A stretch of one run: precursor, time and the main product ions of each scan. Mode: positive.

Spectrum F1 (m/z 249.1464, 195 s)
Peak m/z,Abundance
126.1005,9
130.0595,10
177.0271,8
181.0342,7
182.0178,6
192.0708,7
215.0252,8
221.0225,9
239.0977,8
249.1447,100

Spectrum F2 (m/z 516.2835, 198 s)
Peak m/z,Abundance
135.0856,12
135.1183,31
166.0847,11
193.1602,21
211.1680,82
212.1655,11
218.1103,10
513.2752,14
513.7668,11
516.2825,100

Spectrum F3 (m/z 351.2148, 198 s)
Peak m/z,Abundance
161.0610,6
177.1343,5
221.1536,5
235.0925,24
293.1397,6
321.1319,6
333.1724,5
333.1978,9
349.1789,11
351.2115,100

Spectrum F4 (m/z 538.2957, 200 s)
Peak m/z,Abundance
181.0476,16
268.0882,14
337.1036,15
364.1257,11
372.0897,11
418.1191,12
443.1463,14
527.8082,15
536.2119,12
538.3021,100

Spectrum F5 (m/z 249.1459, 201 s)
Peak m/z,Abundance
99.0436,5
129.0545,4
162.0903,6
181.0620,7
182.9645,5
185.1231,4
192.1396,5
204.1264,4
239.1198,5
249.1458,100

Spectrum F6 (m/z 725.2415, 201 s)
Peak m/z,Abundance
279.0946,7
317.0895,10
351.1770,5
399.1870,5
449.1652,5
479.1944,7
523.1934,6
722.3899,6
723.2968,7
725.2415,100

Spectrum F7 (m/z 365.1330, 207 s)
Peak m/z,Abundance
125.0121,2
135.1121,3
151.0535,3
206.0872,3
213.0293,3
242.9835,3
363.1110,4
363.1793,4
363.1947,5
365.1343,100

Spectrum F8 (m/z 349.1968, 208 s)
Peak m/z,Abundance
142.1213,4
181.0509,7
205.9907,4
232.1008,4
267.0553,4
290.1230,3
305.0620,4
347.1810,7
347.2630,6
349.1981,100

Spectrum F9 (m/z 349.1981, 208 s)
Peak m/z,Abundance
99.1182,4
115.0560,4
129.0662,4
136.0712,5
173.0961,5
240.1058,5
293.1253,4
333.2056,6
347.1826,9
349.1982,100

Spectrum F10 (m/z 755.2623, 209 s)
Peak m/z,Abundance
150.0227,13
244.9917,11
245.1294,17
281.1284,11
337.1051,100
338.1092,28
438.2665,13
612.2641,14
752.2902,13
753.3192,12

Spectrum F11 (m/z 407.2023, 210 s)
Peak m/z,Abundance
159.0503,12
173.0990,10
237.1570,28
251.1282,26
340.1325,11
373.1311,11
387.2188,10
389.1866,13
405.1837,24
407.2046,100

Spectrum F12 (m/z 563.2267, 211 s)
Peak m/z,Abundance
189.0451,3
249.1095,12
335.1764,6
336.1855,4
337.1048,100
337.2122,4
338.1102,15
339.1085,5
359.1772,4
563.2203,4

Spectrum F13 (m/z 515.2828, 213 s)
Peak m/z,Abundance
149.0605,12
160.1087,10
167.1516,13
173.0727,10
263.1236,10
353.2294,48
354.2281,23
513.1814,16
513.2263,9
515.2826,100

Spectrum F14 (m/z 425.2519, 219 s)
Peak m/z,Abundance
166.0952,5
230.1202,4
311.9821,4
348.1107,5
387.2529,4
416.2256,4
423.2003,18
423.2291,10
423.2754,5
425.2536,100

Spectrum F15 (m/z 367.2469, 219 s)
Peak m/z,Abundance
205.0775,5
209.1617,4
275.2155,5
307.1697,4
349.2004,5
349.2574,5
365.0739,5
365.1378,100
365.1884,19
365.2330,6

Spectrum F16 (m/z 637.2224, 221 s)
Peak m/z,Abundance
101.0596,9
247.0831,11
321.1679,11
323.1873,13
337.1049,30
338.1049,11
456.0965,12
635.2167,27
635.3334,16
637.2291,100

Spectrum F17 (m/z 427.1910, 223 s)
Peak m/z,Abundance
165.0550,6
209.0777,13
229.1048,6
239.0857,5
295.1425,6
407.0602,6
409.2368,6
425.1485,9
425.2144,27
427.1910,100

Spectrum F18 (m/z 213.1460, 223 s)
Peak m/z,Abundance
84.9584,12
105.0339,11
130.0870,9
141.0950,6
149.9428,12
187.1118,9
197.0122,12
201.9263,7
210.9350,6
213.1473,100

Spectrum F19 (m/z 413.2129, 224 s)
Peak m/z,Abundance
99.0455,13
149.0605,10
231.0962,8
233.0321,9
323.0667,9
351.1385,9
410.1825,9
411.1651,32
411.1974,23
413.2149,100

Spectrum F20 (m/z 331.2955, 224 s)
Peak m/z,Abundance
105.0326,7
144.1350,8
149.0592,100
150.0624,11
155.1453,6
212.2023,58
213.2038,10
291.1140,11
295.1828,6
331.2946,23

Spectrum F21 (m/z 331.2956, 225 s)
Peak m/z,Abundance
103.0586,9
105.0333,8
121.1020,11
144.1376,16
149.0599,100
150.0609,11
212.2027,45
213.2040,12
243.1174,6
331.2974,14

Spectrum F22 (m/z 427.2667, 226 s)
Peak m/z,Abundance
135.0852,3
165.1310,3
209.1304,2
217.1433,3
283.0915,2
291.1123,2
337.0688,2
395.1259,3
425.2133,58
427.2672,100

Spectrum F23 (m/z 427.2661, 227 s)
Peak m/z,Abundance
141.0944,5
163.0502,6
225.1526,6
231.1234,5
233.0276,6
271.1719,5
330.0813,6
424.6857,6
425.2284,13
427.2648,100

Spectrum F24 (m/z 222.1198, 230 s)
Peak m/z,Abundance
83.0869,20
106.0357,13
149.0133,35
166.0748,15
167.0268,35
179.1451,15
200.0738,15
213.1133,17
220.0837,13
222.1202,100

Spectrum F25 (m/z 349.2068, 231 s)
Peak m/z,Abundance
123.0786,58
123.1259,60
133.0624,100
193.1617,58
233.1110,56
241.1055,73
295.2256,60
333.3082,58
347.1415,75
347.1747,76

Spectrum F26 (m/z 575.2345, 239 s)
Peak m/z,Abundance
261.1090,44
262.1136,7
335.1776,3
337.1043,100
338.1082,19
339.1127,5
365.1448,2
490.7975,2
552.3295,2
573.2873,4

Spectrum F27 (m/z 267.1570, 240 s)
Peak m/z,Abundance
94.0750,5
143.0925,5
171.1039,5
179.0670,4
194.1058,10
211.0625,4
227.1136,4
235.0826,5
263.0658,4
267.1564,100

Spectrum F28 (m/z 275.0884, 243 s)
Peak m/z,Abundance
97.0646,8
135.1154,14
168.9895,8
182.0767,9
203.0885,8
206.1426,8
207.9787,9
242.0698,9
255.2614,11
275.0895,100

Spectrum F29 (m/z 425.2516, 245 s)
Peak m/z,Abundance
212.0629,8
246.1438,8
331.6899,9
337.1694,9
370.2020,10
423.1421,11
423.2294,12
423.2522,13
423.2968,13
425.2476,100

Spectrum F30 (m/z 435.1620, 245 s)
Peak m/z,Abundance
167.1050,2
227.0914,2
290.1719,3
293.1443,3
317.1335,2
398.9358,2
417.2629,4
433.1762,3
433.2546,9
435.1655,100

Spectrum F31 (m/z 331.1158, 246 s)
Peak m/z,Abundance
77.9492,7
105.0338,14
107.0831,5
137.0676,5
149.0597,87
150.0603,10
151.0834,5
163.0776,6
173.0499,5
331.1182,100

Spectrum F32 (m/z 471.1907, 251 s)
Peak m/z,Abundance
227.0584,20
227.1306,9
245.0688,29
263.0788,29
301.0951,25
319.1058,8
455.2257,12
468.2264,8
469.2462,12
471.1914,100

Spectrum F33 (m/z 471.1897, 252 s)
Peak m/z,Abundance
209.0493,8
227.0558,14
245.0712,31
263.0851,23
301.0916,13
302.0954,17
319.1092,11
348.0920,6
469.2588,10
471.1909,100

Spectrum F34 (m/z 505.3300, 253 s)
Peak m/z,Abundance
196.0092,3
227.1297,3
296.9547,4
348.1306,3
453.2575,3
471.2632,3
503.2236,4
503.2708,5
503.2926,6
505.3347,100

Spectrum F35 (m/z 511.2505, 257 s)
Peak m/z,Abundance
127.1087,7
240.0809,5
255.8935,7
261.1040,7
285.1110,7
473.2927,6
509.2455,11
509.2796,9
509.3248,11
511.2557,100

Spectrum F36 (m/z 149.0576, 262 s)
Peak m/z,Abundance
97.0273,4
105.0353,12
108.0745,2
135.1044,5
149.0599,100

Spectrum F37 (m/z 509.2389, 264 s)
Peak m/z,Abundance
137.0973,11
215.0279,8
286.2042,7
373.2784,8
417.0321,8
435.2743,10
492.2839,8
507.1737,11
507.2698,16
509.2399,100

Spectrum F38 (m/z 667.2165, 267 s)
Peak m/z,Abundance
337.1054,48
337.1975,3
338.1093,12
339.1079,2
353.0566,4
353.0993,100
353.2284,2
354.1046,29

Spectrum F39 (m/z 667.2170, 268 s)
Peak m/z,Abundance
337.1046,45
338.1091,15
339.1127,3
353.0997,100
353.2236,3
354.1020,23
355.1004,7
367.2031,3
493.7597,3
665.4057,4

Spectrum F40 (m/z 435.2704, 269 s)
Peak m/z,Abundance
79.0565,6
123.1239,7
217.1422,9
227.1208,8
251.1788,6
336.1931,8
367.1150,7
387.1727,8
433.2481,20
435.2675,100

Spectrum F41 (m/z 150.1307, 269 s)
Peak m/z,Abundance
105.0339,9
106.0501,1
109.0223,2
121.0279,1
132.0781,2
135.0802,2
135.1040,10
150.1281,100

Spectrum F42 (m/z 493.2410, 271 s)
Peak m/z,Abundance
183.1039,8
217.1519,6
249.1097,16
287.0815,7
305.1404,8
311.1876,6
353.1113,6
491.2307,7
491.2894,17
493.2381,100

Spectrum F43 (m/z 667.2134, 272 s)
Peak m/z,Abundance
335.1784,13
337.1053,100
338.1102,16
338.9239,5
339.2107,8
350.0910,6
353.0958,58
354.1023,12
459.1121,6
609.2465,9

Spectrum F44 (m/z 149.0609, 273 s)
Peak m/z,Abundance
77.0333,3
101.9611,3
105.0335,18
106.0347,6
135.1062,27
149.0598,100

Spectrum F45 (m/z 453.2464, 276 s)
Peak m/z,Abundance
148.1201,7
187.1027,7
195.0974,6
227.1283,7
302.0698,6
414.2867,6
415.3058,8
451.2351,7
451.2632,14
453.2476,100

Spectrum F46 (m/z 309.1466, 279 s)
Peak m/z,Abundance
133.0679,13
137.0619,18
147.0424,17
160.0579,12
163.0637,13
191.1103,13
224.0653,13
262.1450,13
291.1988,45
307.1898,100

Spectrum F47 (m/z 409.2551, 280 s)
Peak m/z,Abundance
123.0420,9
140.0519,10
157.1046,10
187.9283,9
249.1788,9
277.1854,9
331.1897,11
407.2348,19
407.2794,12
409.2536,100

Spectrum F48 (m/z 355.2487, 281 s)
Peak m/z,Abundance
132.0769,6
136.0857,6
185.0838,7
205.9143,6
220.9274,6
293.2081,9
295.1598,8
353.1855,6
353.2303,34
355.2467,100

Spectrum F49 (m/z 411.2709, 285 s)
Peak m/z,Abundance
125.0952,11
147.1213,13
189.1194,11
199.0737,11
349.2607,15
387.0720,11
409.1871,12
409.2248,21
409.2590,75
411.2663,100

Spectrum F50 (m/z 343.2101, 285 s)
Peak m/z,Abundance
100.1116,6
105.0359,6
133.0912,6
163.0744,100
164.0778,19
189.1120,13
263.0836,6
301.1140,5
307.2158,6
343.2060,10

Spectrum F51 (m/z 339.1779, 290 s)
Peak m/z,Abundance
337.1048,100
339.1778,12

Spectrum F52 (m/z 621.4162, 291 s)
Peak m/z,Abundance
186.0863,4
245.1365,5
305.1782,5
307.0953,34
308.1004,6
337.1083,12
365.1327,9
601.3558,7
619.4024,6
621.4166,100

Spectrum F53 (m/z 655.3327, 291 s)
Peak m/z,Abundance
169.2137,9
337.1053,100
338.1085,77
339.1088,20
467.2386,9
524.2088,9
593.3293,23
653.3164,30
653.3564,30
655.3276,72

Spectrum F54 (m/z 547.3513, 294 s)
Peak m/z,Abundance
125.0969,31
245.0989,19
337.1021,85
359.2373,42
387.2335,100
388.2298,24
529.3306,37
530.3395,37
545.2668,27
545.3531,84

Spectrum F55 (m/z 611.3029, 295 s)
Peak m/z,Abundance
169.1006,9
211.0929,12
423.2045,12
424.1941,9
453.4110,10
493.2264,9
608.3190,11
609.2305,9
609.3558,15
611.3077,100

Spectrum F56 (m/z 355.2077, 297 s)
Peak m/z,Abundance
79.0547,10
105.0343,12
149.0594,11
155.1094,7
224.0849,6
225.1126,8
295.1347,6
321.1326,6
353.2035,9
355.2091,100

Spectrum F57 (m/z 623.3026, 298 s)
Peak m/z,Abundance
249.1007,14
275.1461,10
312.2236,11
337.1004,32
540.0085,12
555.7866,11
620.4259,20
621.3129,26
621.4183,100
623.3059,56

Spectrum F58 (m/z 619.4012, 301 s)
Peak m/z,Abundance
189.1126,15
202.1325,14
234.0066,13
252.9286,13
305.1738,16
306.9573,17
337.1049,26
441.3497,13
617.3574,15
619.3987,100

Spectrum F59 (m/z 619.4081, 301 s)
Peak m/z,Abundance
171.1000,23
337.1064,62
354.1641,15
363.2191,15
365.1271,15
599.3452,25
600.3572,15
616.3757,21
617.3743,28
619.4025,100

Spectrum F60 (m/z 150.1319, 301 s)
Peak m/z,Abundance
94.0913,10
104.0085,7
105.0320,48
116.0537,8
120.0823,8
132.0543,9
133.0544,8
135.1043,100
135.1772,11
139.0491,10

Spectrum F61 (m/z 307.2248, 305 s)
Peak m/z,Abundance
81.0325,6
135.0793,5
171.1015,6
209.1560,6
215.0637,5
259.1220,4
265.1638,9
271.0208,4
291.1909,7
307.2255,100

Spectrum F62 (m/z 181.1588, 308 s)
Peak m/z,Abundance
84.9630,10
111.0810,7
113.9628,6
123.0794,6
125.0998,18
137.1395,5
163.0671,8
163.1546,8
181.1601,100

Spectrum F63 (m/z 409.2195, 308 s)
Peak m/z,Abundance
95.0815,12
99.0815,9
167.1052,8
179.1019,7
195.0662,9
288.8971,8
389.2278,8
407.1994,7
407.2405,48
409.2217,100

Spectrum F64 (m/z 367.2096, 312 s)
Peak m/z,Abundance
107.0843,3
117.0710,2
147.1226,3
164.0793,4
193.1223,3
249.1429,3
349.1332,2
365.1354,100
365.2284,11
367.2054,20

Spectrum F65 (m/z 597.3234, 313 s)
Peak m/z,Abundance
87.0431,6
218.0793,5
275.1901,5
281.1666,5
295.2176,5
337.1082,6
468.9099,5
593.0568,7
595.3111,28
597.3222,100

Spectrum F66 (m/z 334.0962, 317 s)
Peak m/z,Abundance
105.0334,14
149.0595,100
150.0631,12
179.0014,2
197.0129,3
215.0227,5
334.0957,32

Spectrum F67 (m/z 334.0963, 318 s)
Peak m/z,Abundance
105.0336,16
149.0595,100
150.0626,15
178.9993,3
197.0121,2
215.0237,5
334.0960,31

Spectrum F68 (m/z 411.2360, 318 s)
Peak m/z,Abundance
93.0754,7
101.0577,6
121.0686,7
146.1077,7
149.0589,33
207.1752,7
211.0951,14
241.2742,6
279.2304,6
411.2360,100

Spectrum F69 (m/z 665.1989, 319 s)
Peak m/z,Abundance
149.0577,3
337.1038,100
338.1089,32
339.1042,4
351.0879,6
351.1219,4
353.0811,29
355.2178,8
373.2262,12
374.2289,4

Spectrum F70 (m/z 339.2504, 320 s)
Peak m/z,Abundance
337.1043,100
339.2510,12

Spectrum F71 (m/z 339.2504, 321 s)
Peak m/z,Abundance
337.1042,100
339.2504,13

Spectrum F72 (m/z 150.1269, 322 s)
Peak m/z,Abundance
105.0329,28
106.0371,5
134.0955,4
135.1049,7
136.1051,1
140.9867,1
147.0319,1
150.1275,100

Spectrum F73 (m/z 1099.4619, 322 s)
Peak m/z,Abundance
217.0992,11
257.1317,10
337.1132,10
373.1993,13
729.0374,12
799.3566,14
859.3658,14
919.3900,16
1039.4420,15
1099.4551,100

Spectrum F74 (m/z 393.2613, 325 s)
Peak m/z,Abundance
95.0876,5
141.0650,6
148.9860,6
149.0589,5
188.1712,7
331.2466,6
337.1062,10
356.6747,6
391.2559,10
393.2581,100

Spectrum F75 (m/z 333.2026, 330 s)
Peak m/z,Abundance
83.0855,6
105.0344,10
125.1372,8
149.0597,100
150.0631,16
165.0526,7
169.0186,6
295.1527,7
331.3196,7
333.2004,63

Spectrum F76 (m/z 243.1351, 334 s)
Peak m/z,Abundance
99.0832,5
121.1024,4
127.1159,4
139.0490,5
158.0477,5
173.0475,5
198.1948,5
199.0996,5
228.8861,4
243.1354,100

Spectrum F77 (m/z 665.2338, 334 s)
Peak m/z,Abundance
164.9263,6
337.1033,57
338.1176,9
349.1920,8
351.1187,100
352.1223,7
606.3661,8
649.3817,6
663.3743,7
663.4199,14

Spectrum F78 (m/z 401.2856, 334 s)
Peak m/z,Abundance
216.9572,6
243.1389,5
253.1400,6
345.1718,8
366.3026,6
371.2322,5
384.2610,5
399.2134,7
399.3039,9
401.2881,100

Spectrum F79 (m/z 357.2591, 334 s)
Peak m/z,Abundance
109.0964,5
148.0638,6
165.0976,5
255.1017,5
271.1683,5
273.0849,5
355.1902,5
355.2683,4
355.2861,6
357.2622,100

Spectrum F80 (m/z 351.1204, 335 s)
Peak m/z,Abundance
151.1087,1
153.1332,1
237.9508,1
277.2137,1
285.0602,1
322.6747,1
327.1604,1
349.1917,1
349.2363,2
351.1200,100

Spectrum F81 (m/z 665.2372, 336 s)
Peak m/z,Abundance
174.9965,4
337.0679,7
337.1048,79
338.1090,18
351.1216,100
352.1236,26
353.1289,7
663.3126,5
663.3970,5
663.4388,6

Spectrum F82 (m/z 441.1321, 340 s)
Peak m/z,Abundance
151.1133,12
233.0779,11
253.1815,6
274.9786,6
283.2083,8
351.2142,9
376.2503,7
385.1933,6
389.3136,7
441.1320,100

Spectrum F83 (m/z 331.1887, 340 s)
Peak m/z,Abundance
91.1108,5
97.9945,3
149.0591,62
150.0632,8
220.0833,4
285.0833,3
289.1544,4
301.1506,4
311.1759,6
331.1860,100

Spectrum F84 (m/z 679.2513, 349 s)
Peak m/z,Abundance
337.1049,100
338.1080,20
365.1367,54
366.1382,11

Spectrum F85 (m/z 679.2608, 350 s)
Peak m/z,Abundance
227.1208,2
293.2141,2
335.2141,2
337.1047,100
338.1107,23
339.1095,4
365.1366,88
366.1398,18
676.4161,2
677.3902,2

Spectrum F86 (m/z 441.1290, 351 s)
Peak m/z,Abundance
90.9802,11
142.9464,22
224.0452,10
259.2015,10
263.2393,12
285.2971,12
312.1545,15
315.1023,11
371.1591,12
441.1304,100

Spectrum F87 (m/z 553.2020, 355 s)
Peak m/z,Abundance
138.0583,5
149.0542,14
189.1191,7
193.0863,6
242.2857,18
243.2824,5
306.3221,5
509.2997,7
551.3353,7
553.2079,100

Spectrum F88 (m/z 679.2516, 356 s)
Peak m/z,Abundance
335.2200,7
337.1046,56
337.2039,4
338.1090,13
339.1053,3
355.2136,2
365.1350,100
366.1387,23
367.1396,4

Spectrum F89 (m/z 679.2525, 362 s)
Peak m/z,Abundance
337.1039,32
338.1089,7
365.1355,100
366.1383,21
367.1417,3

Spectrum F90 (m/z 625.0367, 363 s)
Peak m/z,Abundance
89.0613,9
133.0857,7
166.0884,7
247.2087,7
617.3678,6
622.0278,7
622.3930,9
623.0504,12
623.3779,8
625.0350,100

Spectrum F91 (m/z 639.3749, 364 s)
Peak m/z,Abundance
133.0846,7
177.1128,7
188.1039,8
339.1922,7
343.2208,7
365.1407,9
366.1385,8
371.1613,6
637.7260,23
639.3753,100

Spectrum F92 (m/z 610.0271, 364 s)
Peak m/z,Abundance
89.0587,5
133.0869,17
177.1149,7
210.1206,6
317.2080,6
355.2289,6
607.4252,5
608.0186,5
608.3696,12
610.0258,100

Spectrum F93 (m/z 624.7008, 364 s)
Peak m/z,Abundance
133.0827,11
177.1164,7
188.1056,9
210.1098,7
365.1380,6
617.3772,7
618.0488,6
622.4007,8
623.0458,12
624.7048,100

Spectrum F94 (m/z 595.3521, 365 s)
Peak m/z,Abundance
89.0609,10
133.0856,7
177.1116,9
210.1154,5
588.0153,5
588.3602,5
593.3480,6
593.6879,8
593.7208,7
595.3516,100

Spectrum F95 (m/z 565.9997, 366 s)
Peak m/z,Abundance
85.1024,7
89.0582,5
133.0863,12
166.0915,7
177.1125,5
188.1049,11
558.6699,4
562.4904,6
564.3470,11
565.9990,100

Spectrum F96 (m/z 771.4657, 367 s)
Peak m/z,Abundance
89.0615,3
133.0856,6
144.0778,2
177.1120,4
221.1393,2
265.1663,2
760.4771,2
768.9872,31
769.4904,27
771.4631,100

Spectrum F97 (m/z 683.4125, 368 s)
Peak m/z,Abundance
89.0597,4
133.0845,4
177.1128,4
291.2309,2
365.1339,4
672.4259,3
672.9177,2
680.9362,26
681.4342,19
683.4106,100

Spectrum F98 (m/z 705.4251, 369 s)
Peak m/z,Abundance
89.0607,4
133.0855,4
177.1129,5
247.2057,3
365.1351,6
451.2298,2
694.4311,4
702.9471,19
703.4510,15
705.4248,100

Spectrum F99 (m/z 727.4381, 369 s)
Peak m/z,Abundance
85.0987,2
87.0462,3
89.0598,6
133.0853,4
166.0899,3
243.1208,3
291.2270,2
724.9586,20
725.4620,27
727.4365,100

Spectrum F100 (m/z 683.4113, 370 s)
Peak m/z,Abundance
89.0597,3
133.0871,3
177.1129,3
247.2096,3
365.1425,4
366.1372,4
680.3978,2
680.9326,18
681.4354,16
683.4103,100

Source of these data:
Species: Homo sapiens
Mass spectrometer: maXis
Study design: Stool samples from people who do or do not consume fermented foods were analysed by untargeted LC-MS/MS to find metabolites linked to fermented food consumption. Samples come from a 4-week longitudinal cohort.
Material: feces
Dataset: Danone fermentation study
MassIVE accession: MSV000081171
